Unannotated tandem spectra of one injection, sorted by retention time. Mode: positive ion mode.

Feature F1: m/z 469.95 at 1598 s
++++ (>50%):
327.076	443.315	443.209	459.179	457.334	443.197	452.522
+++ (20-50%):
369.122	457.322	443.336	383.143	439.208	109.100	411.176	441.305	184.891	164.917

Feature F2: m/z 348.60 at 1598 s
++++ (>50%):
149.021	210.107
+++ (20-50%):
210.111	327.073	57.066	327.078	326.964	210.101	57.069
++ (5-20%):
98.981	327.068	326.959	109.097	326.969	71.082	109.100	203.047	203.043	327.965	340.395	98.983	73.045	184.887	81.069	327.091	192.101	150.027	192.091

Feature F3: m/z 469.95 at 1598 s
++++ (>50%):
327.076	459.176	443.206
+++ (20-50%):
443.330	411.171	457.328	369.122	439.199	443.348	184.887	452.513	57.068	109.101	383.140	283.174	453.221	133.084	438.223	441.302	465.318

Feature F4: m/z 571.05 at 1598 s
++++ (>50%):
522.599	522.609	533.278	523.604	533.272
+++ (20-50%):
533.288	533.295	531.264	523.588	515.257	523.594	533.262	531.241	184.885	531.319	523.617	531.380	531.254	547.230	534.281	547.253	519.187	522.573	545.344
++ (5-20%):
532.248	534.264	545.390	531.393

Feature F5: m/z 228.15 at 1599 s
++++ (>50%):
57.067	57.070	55.053	55.051	215.122	215.126	77.036	79.053	105.069	207.031	55.055
+++ (20-50%):
67.052	81.066	91.051	95.084	69.068	105.066	133.095	77.039	88.074	102.087	119.082	93.069	102.090	105.071	111.044	111.041	207.035

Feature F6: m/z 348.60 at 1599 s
++++ (>50%):
210.111	326.964	210.105
+++ (20-50%):
57.067	327.075	327.083	326.971	81.068	328.957	57.069	95.083	327.967	121.100	331.206	109.100	192.097	203.051	83.084	327.962	73.045	69.070	328.967
++ (5-20%):
328.084	184.887	340.395	327.088	334.223	331.199

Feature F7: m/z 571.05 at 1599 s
++++ (>50%):
522.592	523.597
+++ (20-50%):
533.275	533.291	531.260	547.227	534.287	517.358	531.387	515.256	531.215	545.337
++ (5-20%):
545.393	533.307	164.917	184.885	547.355	513.391	553.382	531.328	535.296

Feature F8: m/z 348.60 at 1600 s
++++ (>50%):
57.067	210.107	57.069	327.075	149.024
+++ (20-50%):
327.080	149.019	210.115	326.966	327.070	98.981	326.961	57.074	81.068	95.084	340.397	109.098	149.028	184.887	67.053	111.116	328.962	340.392
++ (5-20%):
192.097	98.986	328.954	327.954	340.361

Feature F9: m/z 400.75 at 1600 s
++++ (>50%):
385.237
+++ (20-50%):
327.078	283.261	386.235	109.098	184.885	399.178	369.122	95.084	311.291	57.068
++ (5-20%):
164.919	383.313	73.050	284.261	200.865	129.050	81.068	67.051	111.041	97.100	393.310

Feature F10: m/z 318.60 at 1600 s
++++ (>50%):
161.094	312.327	312.365	312.352	135.044
+++ (20-50%):
312.340	313.363	135.037	311.296	313.328	313.373	311.155	311.160
++ (5-20%):
71.085	57.068	313.358	311.291	88.073	232.073	95.087	109.100	313.368	313.323	89.057	162.095	162.097	69.066	311.286

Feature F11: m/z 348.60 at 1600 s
++++ (>50%):
210.109	210.105	326.966
+++ (20-50%):
327.073	210.115	326.959	57.069	69.069	203.053	326.971	135.116	340.390	203.047	98.982	192.097	327.965	338.349
++ (5-20%):
328.077	327.065	331.214	331.209	107.083	81.067	184.887	135.000	57.066	109.097	73.047

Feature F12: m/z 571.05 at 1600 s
++++ (>50%):
522.592
+++ (20-50%):
523.594	533.282	534.277	184.885	531.245	547.237	513.388	547.368	517.352	133.080
++ (5-20%):
513.420	200.861	535.287	531.377	547.221	531.329	545.357	527.343	545.337	515.241	563.360

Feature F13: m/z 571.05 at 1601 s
++++ (>50%):
522.599	522.592
+++ (20-50%):
531.248	533.269	522.612	533.278	523.601	89.058	533.259	133.084	534.294	533.295	522.580	531.322	531.232	534.287	555.325	184.889	531.384	531.238
++ (5-20%):
561.372	184.885	561.363	177.110	534.281	522.625	523.620	547.227

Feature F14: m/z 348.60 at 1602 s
++++ (>50%):
210.109	326.966
+++ (20-50%):
57.068	327.078	340.387	109.098	327.965	328.959	95.087	203.053	328.081	326.953	109.102	340.397	331.211	95.081	81.067	192.097	328.972	326.976	91.052	327.091	328.076	327.085	338.344	55.052	184.887
++ (5-20%):
58.063

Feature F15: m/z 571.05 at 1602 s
++++ (>50%):
522.599	533.278
+++ (20-50%):
523.591	531.251	523.616	547.214	534.287	551.382	523.356	545.350	533.304	531.387	513.394
++ (5-20%):
200.865	184.887	547.240	565.264	535.264	532.377

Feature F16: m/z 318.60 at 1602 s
++++ (>50%):
161.094	312.325	312.360	312.355	312.335	135.040
+++ (20-50%):
135.044	311.291	311.162	312.347	57.068	313.368	57.071	135.049	313.333	311.299	312.307
++ (5-20%):
312.312	311.286	313.360	313.373	215.025	55.052	71.082	88.074	109.100	57.066	311.172

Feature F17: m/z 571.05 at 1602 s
++++ (>50%):
522.592	533.275
+++ (20-50%):
523.600	531.257	184.887	495.267	513.397	515.266	565.244	533.304	547.227
++ (5-20%):
563.340	566.245	200.861	545.386	563.383	534.280	531.387	545.324	535.267	180.891	517.371	547.368

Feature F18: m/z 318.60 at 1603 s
++++ (>50%):
161.094	312.357	161.099	312.330	312.322	135.040	312.342	312.347
+++ (20-50%):
312.367	57.067	313.360	311.296	109.098	311.301	311.162	313.328	81.068	57.069	311.286	311.306
++ (5-20%):
95.083	311.291	71.083	313.335	69.067	313.355	313.368	162.095

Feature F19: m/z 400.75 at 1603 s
++++ (>50%):
385.234
+++ (20-50%):
327.073	283.263	386.237
++ (5-20%):
383.316	164.919	399.173	95.084	311.299	184.887	109.098	200.861	386.224	393.299	369.119	57.071	123.114	135.114	383.332	287.123	373.230	81.068	386.925	107.082

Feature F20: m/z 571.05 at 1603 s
++++ (>50%):
522.602	523.604
+++ (20-50%):
522.615	533.285	523.591	533.291	531.247	533.275	565.244	531.238	519.180	184.883	184.887	563.343	565.250	535.404	517.346
++ (5-20%):
561.369	547.223	533.255	531.332	533.246	515.250	133.082	565.230	164.919	523.584	545.399

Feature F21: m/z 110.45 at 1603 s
++++ (>50%):
62.927	55.052	67.052	79.053	77.037	91.052
+++ (20-50%):
58.064	65.037	80.972	93.043	51.021	64.925
++ (5-20%):
81.067	53.037	69.042	59.072	93.047	57.032	69.069	105.068	66.033	55.017	57.069	103.955	106.064	57.067	58.028	106.061

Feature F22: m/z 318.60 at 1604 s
++++ (>50%):
161.094	312.360	312.322	312.330	135.044
+++ (20-50%):
312.340	312.335	312.350	311.160	67.053	57.067
++ (5-20%):
57.069	313.330	311.286	232.071	313.335	311.167	313.363	311.296	71.083	312.293	109.098	313.325	232.080	95.083	313.368	162.097	313.375

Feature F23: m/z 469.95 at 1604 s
++++ (>50%):
443.312	457.328	327.080
+++ (20-50%):
459.179	443.209	57.066	441.296	383.140	109.099	459.284	439.187	439.207	457.343	184.887	444.329	443.176	164.922	200.863

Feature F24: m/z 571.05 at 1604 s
++++ (>50%):
522.599
+++ (20-50%):
533.275	523.607	565.240	133.082	513.384	531.251	531.393	534.277
++ (5-20%):
177.108	547.227	200.857	534.290	535.277	517.374	553.382	517.349	531.228	545.396	525.372	559.285	524.606	89.061	184.887	164.919

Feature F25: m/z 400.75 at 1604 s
++++ (>50%):
385.234
+++ (20-50%):
283.259	386.230	327.076	311.289	311.299	109.100	387.246	383.313	89.057	57.068	184.882
++ (5-20%):
399.173	73.044	383.338	95.085	369.122	69.068	123.114	200.863	81.067	55.051

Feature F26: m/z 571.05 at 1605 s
++++ (>50%):
522.596	533.275	565.248
+++ (20-50%):
531.242	565.231	523.610	547.244	531.267	534.274	561.369	184.889	566.249	531.384	531.335	513.391	503.244	535.391	534.297	559.276	515.257	532.261	545.354
++ (5-20%):
524.600	547.349	551.317

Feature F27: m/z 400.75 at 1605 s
++++ (>50%):
385.237
+++ (20-50%):
327.081	386.235	383.316	311.289	399.179	283.261	283.257	283.268	311.296	81.068	283.252	109.098
++ (5-20%):
184.885	385.254	399.184	386.933	184.889	327.071	383.327	387.251	311.301	232.097	386.249	200.859	57.068	109.103	284.264

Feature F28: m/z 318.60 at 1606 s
++++ (>50%):
161.094	312.360	312.325	312.320	312.338	312.347	312.333	135.042	312.342
+++ (20-50%):
313.363	311.160	57.069	311.155	311.168	313.328	215.025	311.296	313.351	311.291	71.083
++ (5-20%):
313.358	109.100	69.068	312.171	89.057	232.073	313.373	313.323

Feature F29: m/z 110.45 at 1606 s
++++ (>50%):
62.927	55.053	67.053	77.037	79.053	91.053	65.037
+++ (20-50%):
58.063	80.972	93.042	51.021	64.925	81.068
++ (5-20%):
53.037	69.042	69.068	66.032	57.069	53.039	57.032	81.071	103.952	107.070	96.079	69.066	59.072	55.017	70.063

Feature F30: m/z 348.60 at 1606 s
++++ (>50%):
210.107	210.111	326.964
+++ (20-50%):
327.078	327.071	326.972	57.068	340.395	327.970	331.204	203.051	327.960	327.088	340.387	328.087	328.079	331.209	184.885	184.887	327.065	95.083	203.055	73.047	192.097
++ (5-20%):
328.967	334.233	332.326	95.085

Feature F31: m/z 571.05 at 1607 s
++++ (>50%):
522.599
+++ (20-50%):
523.604	533.288	565.238	533.272	534.284	515.241	547.231	531.248	184.887	513.382
++ (5-20%):
531.274	566.246	524.359	200.857	517.381	531.390	164.923	545.341	547.352	545.390	561.389	559.366

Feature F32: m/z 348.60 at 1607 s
++++ (>50%):
210.107	326.964	326.969
+++ (20-50%):
327.071	326.956	327.078	340.393	57.067	203.053	327.978	340.388	149.021	327.965	98.982	192.099	91.054	328.955	331.219	67.053	327.066	95.083	121.099	109.100	327.952	331.204
++ (5-20%):
83.083	336.254	184.889

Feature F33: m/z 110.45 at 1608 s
++++ (>50%):
62.927	55.052	77.037	67.052	79.052	91.053
+++ (20-50%):
65.037	58.063	80.973	51.022	93.043	64.925
++ (5-20%):
57.031	81.068	55.017	69.043	69.069	59.071	57.069	69.067	53.038	66.032	53.036	80.050	50.014	103.954	106.062	57.067

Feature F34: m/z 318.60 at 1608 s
++++ (>50%):
161.094	312.323	312.328	312.360	312.350
+++ (20-50%):
135.041	312.345	57.069	311.160	311.294	313.361	312.370
++ (5-20%):
313.366	232.074	313.328	215.025	57.066	232.078	95.083	313.336	69.067	313.323	311.153	311.304	311.284	161.103	162.097	313.356

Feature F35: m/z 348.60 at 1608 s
++++ (>50%):
210.109	210.103	326.964	327.073
+++ (20-50%):
327.081	203.051	57.068	340.398	328.962	327.965	95.084	340.390	328.079	328.955	327.088	184.885	328.074	327.960	107.083	192.095	235.051	109.100	185.036	340.359	340.385
++ (5-20%):
327.975	328.967	57.071

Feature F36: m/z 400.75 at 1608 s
++++ (>50%):
385.232	283.261
+++ (20-50%):
385.221	327.076	283.266	184.889	311.287	383.311	385.215	327.071	57.068	311.294	283.271	184.884	184.893	67.052	385.248	386.238	109.100	164.921	81.068	111.039	386.230	109.097	383.322	399.176	383.327
++ (5-20%):
283.252

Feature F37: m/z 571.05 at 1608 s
++++ (>50%):
522.596
+++ (20-50%):
523.604	533.282	565.238	531.242	547.224	184.887	559.296	531.264	563.354	200.865	513.379	532.255
++ (5-20%):
531.374	534.294	164.915

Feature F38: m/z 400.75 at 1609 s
++++ (>50%):
385.232	283.262
+++ (20-50%):
283.269	327.076	283.257	385.248	311.292	399.179	184.886	215.124	184.889	327.081	57.067	386.244	327.068	57.069	386.235	327.086	105.067	69.068	399.171	111.044	95.081	109.097	311.299	386.230
++ (5-20%):
383.317	287.121

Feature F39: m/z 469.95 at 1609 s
++++ (>50%):
443.307	443.337
+++ (20-50%):
439.199	459.180	444.313	457.350	443.207	443.186	457.317	327.078	184.886	441.294	71.084	457.335	383.135
++ (5-20%):
149.019	109.100	200.857	133.084	459.303

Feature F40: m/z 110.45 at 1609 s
++++ (>50%):
62.927	55.053	67.053	77.037
+++ (20-50%):
79.052	58.063	91.051	65.037	80.972	51.021	64.925	93.042
++ (5-20%):
53.038	81.067	93.047	64.923	53.036	57.032	69.044	66.032	69.068	103.955	59.071	69.066	103.952	57.069	70.062	106.062

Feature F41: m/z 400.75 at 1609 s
++++ (>50%):
385.232	385.240	385.246	283.259
+++ (20-50%):
283.264	399.168	386.235	327.081	327.086	184.884	327.076	164.919	111.041	109.098	385.215	327.066	383.314	311.292	69.068	95.083	386.230	387.243	215.126	383.322	69.071	232.091	123.112	164.925

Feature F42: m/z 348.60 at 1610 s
++++ (>50%):
210.107	326.972	326.964
+++ (20-50%):
327.073	327.083	327.957	95.081	327.965	338.339	327.973	335.227	184.887	327.068	109.097	107.083	340.388	203.049	326.977	328.962	192.101	109.100	57.069	328.952	81.068	69.067	137.129	338.272	327.091

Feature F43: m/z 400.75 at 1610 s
++++ (>50%):
385.235	385.226	385.218	385.246
+++ (20-50%):
327.078	283.269	283.257	311.294	399.182	111.041	327.073	215.126	283.264	95.081	385.251	184.889	109.098	383.325	386.235	57.069	129.051	399.171	399.176	383.198	386.246	326.962	200.863	119.082

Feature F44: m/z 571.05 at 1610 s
++++ (>50%):
522.596	522.606	523.604	533.273
+++ (20-50%):
522.615	533.279	547.228	533.285	533.292	531.339	545.400	531.235	184.884	522.622	523.592	531.261	531.245	523.617	522.577	533.260	513.407	531.252	534.278	523.585	531.226	565.241	517.366	200.861

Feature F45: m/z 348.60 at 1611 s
++++ (>50%):
210.111	210.105	326.967	327.078	326.962
+++ (20-50%):
326.972	327.071	109.100	327.965	328.965	327.066	326.954	203.053	57.066	95.084	57.069	328.952	340.393	340.388	203.049	328.960	338.347	97.099	83.084	184.887	55.052	331.212	192.093

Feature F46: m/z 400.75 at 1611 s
++++ (>50%):
385.235
+++ (20-50%):
283.261	385.218	111.042	327.076	311.289	385.251	283.269	327.083	184.887	399.179	283.254	383.333	386.233	383.319	311.294	109.098	383.305	57.068	215.130	399.174	387.226	386.241	69.067	184.882	399.193	184.891	133.100

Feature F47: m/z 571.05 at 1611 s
++++ (>50%):
522.599
+++ (20-50%):
523.598	533.282	531.248	533.269	531.255	133.087	533.260	522.615	184.889	531.384	533.295	523.614	523.608	534.258	547.211	133.079	200.861	531.378	513.392	547.224	177.111	522.622	545.312	513.376	531.232	547.231
++ (5-20%):
232.076

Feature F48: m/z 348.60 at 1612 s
++++ (>50%):
210.107	210.113	326.959	326.964	327.076	326.972
+++ (20-50%):
57.069	327.081	340.393	327.071	326.954	95.081	184.887	203.051	91.053	331.214	332.327	327.960	327.968	184.884	73.045	109.097	331.202	337.251	328.079	192.101	69.067	95.085

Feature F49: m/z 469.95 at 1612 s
++++ (>50%):
443.307
+++ (20-50%):
459.180	164.917	327.076	444.312	443.186	443.200
++ (5-20%):
441.296	457.341	57.068	439.205	449.351	184.884	109.100	383.132	71.084	387.110

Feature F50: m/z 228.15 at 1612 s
++++ (>50%):
55.053	57.068	57.070	55.051	77.037	81.068	109.098
+++ (20-50%):
67.053	215.124	79.051	215.128	69.067	88.073	102.090	88.075	119.082	91.053	67.051	69.069	207.034	120.055	107.080	107.083	105.069	191.001	81.066	95.085	93.066

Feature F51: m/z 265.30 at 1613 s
++++ (>50%):
256.261
+++ (20-50%):
57.067	57.069	257.269
++ (5-20%):
257.260	88.074	256.281	71.082	256.297	116.102	256.286	81.068	109.100	69.068	95.084	102.087	102.090	109.097	105.069	256.290	145.101	55.051	69.071	88.078	83.084	55.053	83.081	91.053

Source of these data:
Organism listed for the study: Water
Method: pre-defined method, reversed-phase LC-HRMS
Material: river water passive sampler extract
Tags: Network
